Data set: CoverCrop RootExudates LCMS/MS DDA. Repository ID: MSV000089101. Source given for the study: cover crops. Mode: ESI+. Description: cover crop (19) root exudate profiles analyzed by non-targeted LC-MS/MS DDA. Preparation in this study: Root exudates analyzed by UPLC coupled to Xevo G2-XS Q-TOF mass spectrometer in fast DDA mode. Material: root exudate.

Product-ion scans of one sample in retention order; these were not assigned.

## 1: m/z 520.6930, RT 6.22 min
114.092=1000, 179.891=348, 196.170=263, 210.145=473, 228.158=606, 268.218=477, 294.717=367, 305.203=288, 308.207=291, 324.757=265, 331.748=323, 336.767=390, 369.302=242, 371.674=341, 391.319=235, 417.837=273, 422.242=310, 459.236=299, 464.374=227, 467.253=257, 478.160=261, 494.392=256

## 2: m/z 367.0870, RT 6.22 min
113.060=195, 124.049=196, 125.021=254, 130.068=269, 149.147=318, 186.130=344, 194.069=425, 211.047=209, 219.137=264, 223.098=220, 237.094=244, 237.115=288, 244.109=210, 248.094=341, 250.183=1000, 285.093=200, 285.179=332, 299.078=220, 306.062=288, 321.166=244, 322.213=230, 349.122=225

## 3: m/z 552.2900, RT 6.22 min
104.111=439, 114.094=361, 130.054=317, 130.069=273, 160.075=281, 172.064=281, 183.163=266, 184.073=1000, 199.131=403, 241.158=360, 246.165=237, 266.206=331, 274.710=309, 292.210=568, 304.145=633, 308.281=381, 420.760=547, 470.260=259, 495.362=381, 516.271=259, 534.414=259, 535.269=281

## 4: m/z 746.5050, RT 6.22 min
309.055=9, 368.661=11, 374.242=12, 407.185=7, 412.341=11, 490.665=9, 494.202=8, 543.298=13, 568.710=12, 603.033=6, 613.224=8, 617.190=6, 643.311=7, 648.390=9, 661.717=7, 664.303=11, 682.486=6, 689.015=6, 703.230=7, 703.332=6, 732.727=10, 746.511=1000

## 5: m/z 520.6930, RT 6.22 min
114.086=486, 114.092=671, 183.080=255, 196.170=512, 196.180=261, 227.141=266, 227.174=389, 228.157=249, 228.167=258, 268.217=1000, 324.756=268, 325.251=268, 326.287=246, 340.149=310, 341.244=315, 341.258=555, 361.125=273, 363.220=338, 383.862=273, 417.838=352, 431.850=417, 453.377=287

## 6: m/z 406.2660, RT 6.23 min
114.089=913, 148.121=317, 160.117=251, 193.133=328, 196.170=273, 199.098=394, 210.147=383, 219.116=388, 227.178=355, 305.115=298, 316.260=257, 322.139=279, 323.237=344, 325.155=1000, 340.272=295, 342.173=552, 365.165=273, 371.226=344, 388.332=257, 389.185=377, 389.227=554, 406.268=502

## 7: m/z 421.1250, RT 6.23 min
111.050=192, 129.054=293, 148.124=222, 149.024=834, 157.047=554, 157.085=191, 158.071=173, 168.082=205, 189.052=320, 189.060=406, 193.157=209, 207.061=208, 207.074=570, 215.096=1000, 233.096=166, 333.203=433, 339.173=368, 363.218=231, 381.138=235, 401.213=274, 403.210=739, 403.249=261

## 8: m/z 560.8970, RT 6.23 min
114.093=670, 210.155=456, 275.208=396, 278.177=363, 309.272=324, 341.246=550, 375.296=933, 381.297=302, 413.148=330, 415.838=286, 422.226=445, 444.344=748, 454.353=416, 463.129=280, 470.731=374, 479.253=280, 488.398=291, 488.880=1000, 501.356=302, 542.351=286, 546.229=286, 560.889=701

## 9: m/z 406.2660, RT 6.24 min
100.114=655, 114.088=394, 114.095=1000, 117.057=343, 139.079=426, 196.169=335, 228.163=510, 261.142=328, 279.214=609, 283.715=465, 319.190=640, 323.250=328, 324.166=328, 325.157=442, 347.184=647, 348.113=366, 349.160=556, 349.172=404, 365.210=396, 388.246=411, 389.231=640, 406.272=630

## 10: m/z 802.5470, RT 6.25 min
177.096=8, 267.131=13, 274.183=7, 280.239=11, 316.082=20, 325.070=7, 353.129=8, 409.136=7, 431.341=10, 431.369=9, 497.536=10, 585.388=8, 689.160=11, 734.561=10, 746.784=12, 748.315=8, 749.402=9, 784.783=8, 785.411=17, 785.763=14, 786.340=11, 802.552=1000

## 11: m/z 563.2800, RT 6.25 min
83.092=815, 115.078=827, 135.083=518, 139.076=518, 157.106=580, 270.208=778, 287.117=531, 297.147=852, 337.188=494, 339.072=482, 366.298=580, 391.280=864, 417.246=592, 449.145=704, 464.136=803, 468.859=1000, 486.352=605, 488.228=617, 509.300=728, 523.112=864, 545.252=654, 546.194=543

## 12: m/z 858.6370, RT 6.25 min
307.240=8, 464.184=9, 467.150=8, 485.166=12, 513.374=8, 524.164=8, 540.232=8, 545.836=10, 582.317=9, 591.381=20, 594.441=19, 596.569=16, 621.171=18, 663.400=10, 664.384=19, 687.899=12, 710.602=12, 722.086=11, 782.306=14, 841.226=10, 842.432=8, 858.635=1000

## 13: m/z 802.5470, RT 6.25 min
160.089=19, 196.112=8, 222.152=8, 311.233=6, 341.252=9, 385.177=9, 415.187=7, 418.253=6, 440.163=7, 462.286=6, 463.244=7, 465.735=18, 495.216=9, 501.310=7, 521.295=6, 590.740=8, 670.076=8, 682.929=7, 730.368=7, 733.407=6, 734.726=10, 802.555=1000

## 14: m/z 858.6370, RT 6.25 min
72.086=10, 280.132=8, 319.222=17, 332.188=12, 381.175=9, 418.124=8, 466.242=8, 547.129=23, 550.855=9, 621.722=9, 650.212=8, 673.932=10, 678.330=9, 683.121=17, 694.286=8, 701.348=10, 714.003=10, 801.084=10, 824.229=10, 841.101=12, 843.440=8, 858.642=1000

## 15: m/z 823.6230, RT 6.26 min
207.065=17, 257.065=14, 413.367=12, 431.160=38, 462.237=13, 471.133=12, 499.252=17, 525.347=14, 555.268=13, 596.735=20, 659.168=16, 662.337=15, 699.293=17, 713.086=25, 721.298=17, 771.231=19, 777.302=16, 787.403=31, 805.605=25, 806.314=22, 806.638=36, 823.627=1000

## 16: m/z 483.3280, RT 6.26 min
101.072=368, 114.089=858, 114.097=1000, 155.126=768, 174.050=445, 209.161=836, 212.171=503, 213.194=574, 220.188=616, 230.229=465, 265.134=432, 299.198=535, 311.190=400, 333.269=419, 340.290=987, 341.254=394, 342.218=387, 358.149=361, 387.802=516, 446.858=697, 466.201=413, 474.327=535

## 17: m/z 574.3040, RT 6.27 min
103.059=490, 116.052=560, 170.069=1000, 201.037=460, 222.116=370, 228.160=443, 253.091=450, 286.131=380, 297.243=370, 328.227=530, 344.259=450, 373.271=450, 397.271=590, 438.693=430, 488.142=470, 495.454=620, 507.407=490, 528.919=540, 544.272=730, 548.414=430, 557.283=610, 566.942=400

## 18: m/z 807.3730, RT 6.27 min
127.044=50, 133.092=23, 143.092=36, 304.260=24, 415.184=1000, 416.193=219, 582.223=55, 592.815=32, 610.360=22, 658.492=21, 659.157=26, 680.720=28, 741.068=22, 780.301=23, 789.419=21, 791.732=48, 802.377=25, 807.367=67

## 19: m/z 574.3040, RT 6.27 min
160.083=670, 172.101=424, 228.160=840, 265.238=415, 296.246=528, 310.185=443, 391.171=472, 396.655=359, 397.323=538, 398.143=453, 401.133=415, 421.751=500, 436.327=359, 437.006=462, 444.238=538, 466.192=1000, 469.130=377, 474.382=415, 502.895=500, 515.265=424, 539.202=415, 557.276=472

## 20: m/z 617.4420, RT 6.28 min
146.002=431, 146.056=825, 196.182=562, 305.159=413, 314.281=468, 322.255=422, 375.309=1000, 388.295=431, 422.147=449, 438.349=449, 488.387=963, 506.253=578, 510.894=502, 541.406=523, 545.428=569, 545.445=840, 546.414=431, 581.260=569, 608.483=509, 608.960=913, 609.419=486, 609.453=486

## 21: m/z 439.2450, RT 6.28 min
114.095=1000, 119.094=286, 139.094=242, 149.031=173, 153.134=181, 195.102=214, 206.127=308, 213.164=202, 220.187=222, 267.097=198, 278.176=181, 287.124=198, 309.198=214, 311.075=198, 323.668=327, 331.201=214, 351.246=226, 381.183=177, 399.219=194, 403.246=177, 408.268=290, 422.216=185

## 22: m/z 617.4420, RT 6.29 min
253.769=252, 256.198=196, 322.247=173, 375.811=327, 381.806=222, 384.124=162, 424.311=166, 470.115=271, 472.887=169, 488.866=192, 510.386=343, 517.880=184, 544.923=444, 545.422=593, 551.919=218, 568.315=184, 574.415=294, 595.744=335, 608.949=207, 609.437=264, 609.456=321, 617.445=1000

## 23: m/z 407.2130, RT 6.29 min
110.065=797, 128.073=700, 145.054=695, 163.049=927, 204.050=855, 205.124=956, 210.162=797, 211.094=927, 235.098=740, 251.106=884, 281.079=1000, 286.232=739, 305.171=782, 308.194=898, 321.170=724, 345.237=782, 347.183=869, 348.227=956, 349.198=721, 349.213=975, 389.249=840, 390.241=739

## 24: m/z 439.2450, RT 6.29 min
114.087=828, 130.066=803, 149.102=634, 160.078=676, 207.073=662, 207.150=690, 228.157=634, 244.176=873, 255.206=732, 260.113=732, 275.167=855, 276.729=690, 277.175=746, 279.228=704, 281.163=648, 284.139=1000, 334.655=732, 351.218=958, 363.185=662, 363.231=789, 364.233=704, 394.216=620

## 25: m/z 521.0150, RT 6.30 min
114.089=973, 114.098=565, 160.075=819, 160.083=1000, 192.073=593, 210.158=615, 251.085=537, 256.963=660, 266.212=761, 271.182=514, 275.711=660, 276.731=526, 297.151=548, 300.188=861, 310.923=906, 350.217=559, 372.282=604, 377.257=615, 407.213=526, 446.372=861, 476.243=872, 480.215=839

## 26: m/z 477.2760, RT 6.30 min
123.088=590, 129.061=434, 135.086=451, 160.074=391, 160.081=552, 161.083=385, 166.119=385, 207.075=344, 233.017=385, 282.249=1000, 293.126=729, 338.779=344, 371.663=664, 373.216=377, 383.975=402, 389.226=344, 433.254=377, 449.187=434, 459.229=868, 459.248=470, 459.263=352, 460.288=492

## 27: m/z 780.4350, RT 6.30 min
160.078=49, 160.087=36, 329.064=26, 351.219=22, 353.246=31, 392.771=33, 397.170=24, 404.145=22, 445.275=39, 482.104=36, 498.278=38, 542.370=24, 549.326=27, 566.294=24, 667.754=26, 693.374=42, 719.158=25, 747.452=37, 749.331=36, 763.367=59, 772.062=30, 780.440=1000

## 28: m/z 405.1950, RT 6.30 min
114.095=384, 121.100=306, 133.076=365, 136.112=1000, 136.120=324, 160.078=318, 166.133=378, 177.131=351, 193.080=330, 215.142=335, 217.085=365, 236.148=461, 287.141=318, 289.203=306, 320.170=354, 321.160=384, 321.171=383, 323.143=378, 345.165=695, 347.186=425, 348.153=383, 387.220=472

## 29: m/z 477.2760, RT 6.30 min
114.083=413, 114.090=708, 123.084=635, 132.105=481, 135.091=596, 160.081=558, 163.152=500, 195.106=538, 207.063=788, 234.155=510, 243.106=769, 247.135=567, 351.144=423, 359.194=481, 389.232=529, 406.789=433, 415.204=529, 415.259=1000, 417.210=404, 420.294=413, 460.229=962, 460.360=490

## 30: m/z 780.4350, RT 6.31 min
266.077=32, 353.218=31, 368.000=34, 419.213=59, 428.084=52, 453.064=38, 456.339=33, 486.297=31, 542.915=77, 566.216=31, 581.291=36, 610.323=79, 619.323=33, 622.965=51, 691.884=34, 702.506=46, 720.376=32, 743.221=36, 763.327=63, 771.554=32, 772.069=57, 780.438=1000
